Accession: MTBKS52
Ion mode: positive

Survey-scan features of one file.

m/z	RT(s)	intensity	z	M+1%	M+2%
537.516	1015	3.2e1	-	-	-
587.518	1015	2.4e1	-	-	-
610.620	1015	6.5e1	-	-	-
616.573	1015	6.2e1	-	-	-
604.567	1015	6.0e1	-	-	-
619.592	1015	5.8e1	-	-	-
658.606	1015	5.1e1	-	-	-
609.611	1015	5.1e1	-	-	-
692.701	1015	4.9e1	1	52	-
635.615	1015	4.6e1	-	-	-
615.556	1015	3.9e1	-	-	-
657.605	1015	3.3e1	-	-	-
597.616	1015	2.6e1	-	-	-
556.577	1015	2.6e1	-	-	-
466.416	1015	2.1e1	-	-	-
636.627	1016	6.9e1	-	-	-
624.624	1016	5.7e1	-	-	-
562.530	1016	5.3e1	-	-	-
603.550	1016	4.9e1	-	-	-
554.564	1016	4.6e1	-	-	-
567.558	1016	4.1e1	-	-	-
563.527	1016	4.1e1	-	-	-
659.621	1016	3.6e1	-	-	-
600.544	1016	3.4e1	-	-	-
430.911	1016	3.4e1	-	-	-
684.638	1016	3.3e1	-	-	-
512.509	1016	2.9e1	-	-	-
617.575	1016	5.1e1	-	-	-
593.579	1016	4.7e1	-	-	-
441.302	1016	4.2e1	-	-	-
704.706	1016	3.8e1	-	-	-
565.548	1016	3.7e1	-	-	-
549.511	1016	2.9e1	-	-	-
304.974	1016	2.7e1	-	-	-
546.501	1016	2.5e1	-	-	-
494.454	1016	2.4e1	-	-	-
498.497	1016	2.3e1	-	-	-
553.545	1017	3.4e1	-	-	-
362.930	1017	2.3e1	-	-	-
952.600	1017	5.5e1	-	-	-
927.518	1017	2.7e1	-	-	-
586.521	1017	2.7e1	-	-	-
953.581	1018	4.9e1	-	-	-
487.358	1018	2.6e1	-	-	-
376.321	1019	6.9e1	-	-	-
226.178	1019	5.2e1	-	-	-
593.406	1019	4.1e1	-	-	-
249.168	1019	3.9e1	-	-	-
700.652	1019	3.3e1	-	-	-
1034.980	1019	2.9e1	-	-	-
544.479	1019	2.1e1	-	-	-
240.231	1019	7.0e1	-	-	-
282.278	1019	6.6e1	-	-	-
431.323	1019	5.0e1	-	-	-
198.187	1019	5.0e1	-	-	-
193.158	1019	4.9e1	-	-	-
212.201	1019	4.4e1	-	-	-
655.581	1019	2.8e1	-	-	-
391.293	1019	2.6e1	-	-	-
268.264	1020	7.8e1	-	-	-
254.247	1020	7.5e1	-	-	-
284.182	1020	7.2e1	-	-	-
1896.138	1020	5.2e1	1	87	-
524.523	1020	2.9e1	-	-	-
390.299	1020	3.8e1	-	-	-
1127.477	1020	3.4e1	-	-	-
975.542	1021	5.7e1	1	73	-
175.149	1021	3.9e1	-	-	-
627.542	1021	3.6e1	-	-	-
209.156	1021	2.7e1	-	-	-
393.312	1021	2.5e1	-	-	-
976.565	1021	3.5e1	-	-	-
629.566	1021	2.9e1	-	-	-
618.585	1022	6.7e1	-	-	-
1066.566	1022	6.0e1	1	61	-
1024.653	1022	2.5e1	-	-	-
1163.523	1022	2.4e1	-	-	-
229.142	1022	2.1e1	-	-	-
1066.555	1022	6.2e1	1	59	-
645.601	1022	3.8e1	-	-	-
789.525	1022	3.2e1	-	-	-
1096.542	1022	2.3e1	-	-	-
619.447	1022	2.2e1	-	-	-
915.443	1023	5.8e1	-	-	-
928.546	1023	5.1e1	-	-	-
510.501	1023	4.3e1	-	-	-
692.705	1023	4.2e1	-	-	-
546.501	1023	3.9e1	-	-	-
612.530	1023	3.4e1	-	-	-
927.491	1023	3.3e1	-	-	-
399.306	1023	3.1e1	-	-	-
995.519	1023	3.0e1	-	-	-
869.453	1023	2.8e1	-	-	-
556.567	1023	2.8e1	-	-	-
391.282	1023	2.5e1	-	-	-
1095.557	1023	2.4e1	-	-	-
1128.477	1023	2.1e1	-	-	-
720.732	1023	3.4e1	-	-	-
967.537	1023	3.4e1	-	-	-
671.610	1023	3.0e1	-	-	-
625.644	1023	2.9e1	-	-	-
494.454	1023	2.7e1	-	-	-
674.651	1024	5.8e1	-	-	-
702.673	1024	5.1e1	-	-	-
706.702	1024	4.3e1	-	-	-
587.529	1024	2.9e1	-	-	-
1001.501	1024	2.9e1	-	-	-
523.499	1024	2.6e1	-	-	-
391.288	1024	2.4e1	-	-	-
758.731	1024	2.3e1	-	-	-
662.659	1024	9.0e1	-	-	-
368.386	1024	7.9e1	-	-	-
603.554	1024	4.5e1	-	-	-
916.461	1024	3.5e1	-	-	-
427.291	1024	2.5e1	-	-	-
215.124	1024	2.5e1	-	-	-
693.703	1024	2.4e1	-	-	-
535.501	1024	2.2e1	-	-	-
536.509	1025	5.5e1	1	48	-
659.623	1025	5.2e1	-	-	-
665.658	1025	4.4e1	-	-	-
487.360	1025	4.3e1	-	-	-
563.529	1025	4.1e1	-	-	-
728.678	1025	3.7e1	-	-	-
496.480	1025	3.0e1	-	-	-
598.632	1025	3.0e1	-	-	-
508.474	1025	2.9e1	-	-	-
921.442	1025	2.9e1	-	-	-
413.268	1025	6.8e1	-	-	-
554.559	1025	5.9e1	-	-	-
672.636	1025	5.7e1	-	-	-
623.630	1025	5.6e1	-	-	-
565.550	1025	5.2e1	-	-	-
643.583	1025	4.2e1	-	-	-
597.618	1025	3.6e1	-	-	-
601.547	1025	3.4e1	-	-	-
747.517	1026	8.2e1	-	-	-
674.635	1026	6.4e1	-	-	-
579.558	1026	6.2e1	-	-	-
649.639	1026	5.5e1	-	-	-
704.696	1026	4.8e1	-	-	-
553.538	1026	4.5e1	-	-	-
687.659	1026	3.6e1	-	-	-
685.196	1026	3.5e1	-	-	-
680.470	1026	3.5e1	-	-	-
547.499	1026	2.8e1	-	-	-
703.682	1026	2.8e1	-	-	-
639.656	1026	2.5e1	-	-	-
658.620	1026	7.0e1	-	-	-
605.571	1026	5.8e1	-	-	-
720.704	1026	4.4e1	-	-	-
531.388	1026	3.5e1	-	-	-
653.669	1026	3.2e1	-	-	-
681.484	1026	2.3e1	-	-	-
624.634	1027	8.0e1	-	-	-
642.582	1027	5.9e1	-	-	-
736.542	1027	5.1e1	-	-	-
598.622	1027	4.6e1	-	-	-
534.496	1027	4.1e1	-	-	-
689.674	1027	3.5e1	-	-	-
532.485	1027	3.4e1	-	-	-
655.594	1027	3.3e1	-	-	-
827.396	1027	2.9e1	-	-	-
514.526	1027	2.5e1	-	-	-
1104.750	1027	2.1e1	-	-	-
495.461	1027	2.1e1	-	-	-
578.556	1027	9.1e1	-	-	-
692.688	1027	6.7e1	-	-	-
645.606	1027	6.2e1	-	-	-
586.518	1027	4.4e1	-	-	-
546.494	1027	4.3e1	-	-	-
471.327	1027	2.3e1	-	-	-
521.486	1027	2.2e1	-	-	-
401.942	1027	2.2e1	-	-	-
1029.547	1027	2.2e1	-	-	-
552.541	1028	7.6e1	-	-	-
616.574	1028	7.6e1	-	-	-
602.561	1028	6.8e1	-	-	-
144.982	1028	4.7e1	-	-	-
854.447	1028	4.2e1	-	-	-
611.626	1028	3.5e1	-	-	-
612.625	1028	3.3e1	-	-	-
414.266	1028	2.2e1	-	-	-
484.486	1028	2.1e1	-	-	-
689.162	1028	2.1e1	-	-	-
633.605	1028	6.8e1	-	-	-
619.583	1028	6.1e1	-	-	-
649.632	1028	6.0e1	-	-	-
631.584	1028	5.4e1	-	-	-
700.661	1028	5.2e1	-	-	-
601.529	1028	4.2e1	-	-	-
542.557	1028	3.4e1	-	-	-
744.725	1028	3.3e1	-	-	-
536.514	1029	6.7e1	-	-	-
637.630	1029	6.0e1	-	-	-
574.529	1029	5.4e1	-	-	-
643.584	1029	5.0e1	-	-	-
551.529	1029	4.3e1	-	-	-
671.618	1029	3.8e1	-	-	-
229.139	1029	3.7e1	-	-	-
